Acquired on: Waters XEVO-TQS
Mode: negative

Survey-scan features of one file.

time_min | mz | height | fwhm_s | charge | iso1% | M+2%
2.57 | 151.341 | 3.7e6 | 50 | - | - | -
2.57 | 225.221 | 2.8e6 | 18 | - | - | -
2.57 | 61.899 | 2.4e6 | 40 | - | - | -
2.57 | 256.462 | 2.2e6 | 34 | - | - | -
2.61 | 125.604 | 1.1e7 | 55 | - | - | -
2.61 | 126.116 | 1.1e7 | 58 | - | - | -
2.61 | 125.540 | 1.1e7 | 45 | - | - | -
2.61 | 221.828 | 9.2e6 | 29 | - | - | -
2.61 | 178.870 | 8.5e6 | 111 | - | - | -
2.61 | 225.797 | 8.4e6 | 29 | - | - | -
2.61 | 125.476 | 8.2e6 | 58 | - | - | -
2.61 | 149.740 | 5.7e6 | 11 | - | - | -
2.61 | 149.868 | 5.2e6 | 11 | - | - | -
2.61 | 255.950 | 4.2e6 | 37 | - | - | -
2.61 | 226.117 | 3.2e6 | 34 | - | - | -
2.65 | 179.126 | 9.5e6 | 97 | - | - | -
2.65 | 126.180 | 8.2e6 | 55 | - | - | -
2.65 | 178.678 | 6.9e6 | 95 | - | - | -
2.65 | 150.765 | 6.0e6 | 50 | - | - | -
2.65 | 150.893 | 5.7e6 | 74 | - | - | -
2.65 | 223.172 | 5.0e6 | 26 | - | - | -
2.65 | 478.531 | 4.7e6 | 95 | - | - | -
2.65 | 283.990 | 4.5e6 | 32 | - | - | -
2.65 | 450.622 | 4.5e6 | 79 | - | - | -
2.65 | 150.573 | 4.4e6 | 82 | - | - | -
2.65 | 127.781 | 3.3e6 | 34 | - | - | -
2.65 | 127.588 | 2.8e6 | 16 | - | - | -
2.65 | 222.148 | 2.8e6 | 32 | - | - | -
2.65 | 227.462 | 2.7e6 | 26 | - | - | -
2.65 | 256.590 | 2.3e6 | 16 | - | - | -
2.70 | 115.296 | 7.7e6 | 126 | - | - | -
2.70 | 312.222 | 6.0e6 | 34 | - | - | -
2.70 | 312.926 | 5.1e6 | 63 | - | - | -
2.70 | 225.349 | 4.9e6 | 40 | - | - | -
2.70 | 312.670 | 4.8e6 | 37 | - | - | -
2.70 | 312.286 | 4.6e6 | 34 | - | - | -
2.70 | 312.990 | 4.1e6 | 55 | - | - | -
2.70 | 314.847 | 3.9e6 | 50 | - | - | -
2.74 | 140.649 | 1.2e7 | 55 | - | - | -
2.74 | 141.289 | 9.9e6 | 55 | - | - | -
